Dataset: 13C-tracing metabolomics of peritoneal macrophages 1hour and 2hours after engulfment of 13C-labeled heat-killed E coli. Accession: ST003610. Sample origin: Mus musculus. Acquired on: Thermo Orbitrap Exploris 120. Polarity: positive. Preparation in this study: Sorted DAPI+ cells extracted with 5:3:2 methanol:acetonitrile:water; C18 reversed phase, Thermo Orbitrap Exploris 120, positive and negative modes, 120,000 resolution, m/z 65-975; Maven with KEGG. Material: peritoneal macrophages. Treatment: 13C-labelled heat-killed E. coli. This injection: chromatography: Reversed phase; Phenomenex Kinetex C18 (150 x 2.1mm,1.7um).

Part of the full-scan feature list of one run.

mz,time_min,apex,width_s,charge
100.014,1.73,7.0e4,2,-
155.003,1.73,6.9e4,2,-
108.518,1.73,6.3e4,2,-
219.019,1.73,5.8e4,2,-
866.784,1.73,5.7e4,1,-
102.092,1.73,4.7e4,1,-
269.096,1.73,5.0e5,1,-
265.155,1.73,1.5e5,1,-
172.977,1.73,1.1e5,2,-
255.232,1.73,7.6e4,2,-
116.524,1.73,5.6e4,2,-
183.099,1.73,4.9e4,1,-
713.371,1.74,6.4e5,1,-
344.228,1.74,6.1e5,1,-
713.203,1.74,5.5e5,1,3
855.641,1.74,2.7e5,1,-
713.036,1.74,2.5e5,1,-
713.705,1.74,2.5e5,1,-
855.843,1.74,2.2e5,2,-
171.993,1.74,2.0e5,3,-
99.531,1.74,2.0e5,4,-
327.201,1.74,1.6e5,1,-
157.084,1.74,1.4e5,1,-
167.013,1.74,1.2e5,2,-
70.013,1.74,9.5e4,2,-
295.165,1.74,8.8e4,2,-
283.263,1.74,8.2e4,2,-
692.021,1.74,6.8e5,2,-
691.854,1.74,6.5e5,1,3
830.224,1.74,5.9e5,1,-
830.023,1.74,5.1e5,1,-
692.355,1.74,4.2e5,1,-
201.008,1.74,3.1e5,3,-
691.686,1.74,2.9e5,1,-
830.625,1.74,2.8e5,1,-
829.822,1.74,1.6e5,1,-
690.359,1.74,1.4e5,1,-
73.532,1.74,1.1e5,2,-
388.254,1.75,4.9e5,1,-
846.014,1.75,4.6e5,1,-
834.410,1.75,3.8e5,1,-
808.999,1.75,3.5e5,1,-
830.826,1.75,1.8e5,1,-
91.505,1.75,1.5e5,3,-
245.186,1.75,5.0e5,2,-
834.610,1.75,4.2e5,1,-
846.215,1.75,2.6e5,1,-
846.415,1.75,2.2e5,1,-
835.011,1.75,2.2e5,1,-
279.093,1.75,1.8e5,3,-
171.149,1.75,1.6e5,3,-
111.039,1.75,2.0e5,3,-
118.086,1.75,1.9e5,3,-
102.128,1.75,1.4e5,3,-
808.798,1.76,3.5e5,2,-
172.956,1.76,2.1e5,3,-
811.776,1.76,4.9e5,2,-
726.725,1.77,9.1e5,3,2
846.619,1.77,3.3e5,2,-
81.521,1.77,8.9e5,7,-
924.646,1.77,8.4e5,2,-
176.143,1.77,5.3e5,4,-
925.103,1.78,8.2e5,2,-
926.724,1.78,3.0e5,2,-
727.082,1.78,9.3e5,2,-
848.261,1.78,7.5e5,2,-
189.148,1.78,6.5e5,2,-
925.285,1.78,6.0e5,2,-
211.130,1.78,5.4e5,2,-
459.257,1.79,4.7e5,2,-
726.654,1.79,4.6e5,2,2
195.993,1.79,3.7e5,15,-
99.014,1.79,3.6e5,7,-
363.238,1.80,3.6e5,3,-
831.113,1.80,2.4e5,1,-
385.220,1.81,5.5e5,2,-
110.522,1.81,5.0e5,2,-
178.991,1.81,2.0e5,10,-
345.227,1.81,2.3e5,1,-
141.959,1.82,6.2e5,13,-
167.013,1.82,2.1e5,6,-
110.522,1.82,5.7e5,1,-
94.045,1.82,5.3e5,11,-
97.515,1.82,3.1e5,8,-
353.117,1.83,4.2e5,1,-
100.076,1.83,2.4e5,7,-
99.531,1.83,1.9e5,3,-
202.159,1.83,1.1e5,2,-
76.039,1.83,1.1e5,3,-
118.086,1.83,2.5e5,22,-
309.127,1.83,1.7e5,1,-
200.972,1.83,1.5e5,20,-
167.999,1.83,1.4e5,6,-
89.008,1.83,1.1e5,10,-
108.518,1.83,9.1e4,6,-
131.974,1.84,2.7e5,6,-
77.999,1.84,1.4e5,7,-
169.977,1.84,9.9e4,4,-
116.524,1.84,8.5e4,6,-
419.264,1.84,8.2e4,3,-
115.075,1.84,8.8e5,1,1
223.181,1.84,2.3e5,3,-
122.547,1.84,2.0e5,7,-
273.167,1.84,1.5e5,2,-
174.953,1.84,1.3e5,7,-
181.996,1.84,1.1e5,6,-
403.233,1.84,5.6e5,19,-
98.014,1.84,1.4e5,14,-
126.972,1.84,1.3e5,6,-
251.185,1.84,1.1e5,1,-
184.485,1.84,1.0e5,9,-
191.001,1.84,9.2e4,5,-
110.542,1.84,7.4e4,2,-
139.018,1.84,5.3e4,2,-
172.956,1.85,3.8e5,10,-
112.520,1.85,1.8e5,2,-
137.133,1.85,1.5e5,2,-
90.008,1.85,1.5e5,2,-
343.212,1.85,1.3e5,15,-
235.094,1.85,1.0e5,3,-
172.977,1.85,7.3e4,5,-
201.185,1.85,6.0e4,2,-
133.975,1.85,5.9e4,8,-
321.069,1.85,5.2e4,5,-
121.023,1.85,4.6e4,8,-
329.158,1.85,8.9e4,5,-
271.115,1.85,7.2e4,2,-
441.246,1.86,6.5e5,4,1
217.180,1.86,2.1e5,3,-
68.994,1.86,1.2e5,6,-
165.983,1.86,1.0e5,9,-
269.136,1.86,8.8e4,3,-
180.990,1.86,8.4e4,6,-
218.121,1.86,7.6e4,2,-
464.322,1.86,6.8e4,1,-
217.957,1.86,6.5e4,3,-
91.028,1.86,6.3e4,4,-
119.536,1.86,5.8e4,5,-
157.988,1.86,4.9e4,6,-
209.201,1.86,4.5e4,4,-
91.006,1.86,4.2e4,4,-
115.964,1.86,3.9e5,11,-
401.253,1.86,1.5e5,3,-
405.285,1.86,8.4e4,2,-
339.141,1.86,6.9e4,2,-
125.096,1.86,5.8e4,4,-
109.524,1.86,4.8e4,5,-
70.013,1.86,4.1e4,4,-
291.196,1.87,1.2e5,4,-
423.295,1.87,9.4e4,2,-
445.277,1.87,9.3e4,2,-
128.107,1.87,7.6e4,4,-
184.115,1.87,5.5e4,2,-
311.147,1.87,4.9e4,3,-
247.468,1.87,4.4e4,2,-
199.169,1.87,5.0e5,3,-
239.162,1.87,2.3e5,2,-
117.960,1.87,1.7e5,9,-
152.995,1.87,8.6e4,7,-
155.994,1.87,6.9e4,5,-
300.290,1.87,6.5e4,2,-
108.023,1.87,6.3e4,4,-
151.112,1.87,4.8e4,2,-
299.053,1.87,4.2e4,2,-
114.074,1.88,7.6e5,7,1
184.986,1.88,6.9e5,6,1
246.243,1.88,4.0e5,2,-
345.227,1.88,3.6e5,3,-
187.133,1.88,9.5e4,2,-
309.206,1.88,8.0e4,2,-
87.004,1.88,6.7e4,5,-
160.984,1.88,4.5e4,8,-
251.125,1.88,3.9e4,3,-
100.510,1.88,6.3e5,15,-
91.505,1.88,2.7e5,10,-
130.533,1.88,2.5e5,11,-
118.528,1.88,2.2e5,8,-
158.986,1.88,2.1e5,11,-
297.056,1.88,5.2e4,2,-
221.994,1.88,4.1e4,7,-
200.173,1.89,6.9e4,3,-
142.123,1.89,4.6e4,2,-
140.041,1.89,4.1e4,6,-
69.994,1.89,3.9e4,4,-
163.133,1.89,5.6e5,2,1
145.122,1.89,3.7e5,2,-
101.509,1.89,8.2e4,9,-
331.209,1.89,6.8e4,2,-
109.515,1.89,4.7e4,3,-
253.141,1.89,4.6e4,5,-
176.954,1.89,4.6e4,7,-
285.066,1.89,4.4e4,1,-
127.112,1.89,9.2e5,2,1
90.008,1.89,1.6e5,3,-
331.248,1.89,9.1e4,2,-
207.186,1.89,7.7e4,5,-
283.188,1.89,7.1e4,5,-
119.528,1.89,7.0e4,9,-
230.175,1.89,6.2e4,1,-
200.996,1.89,6.1e4,6,-
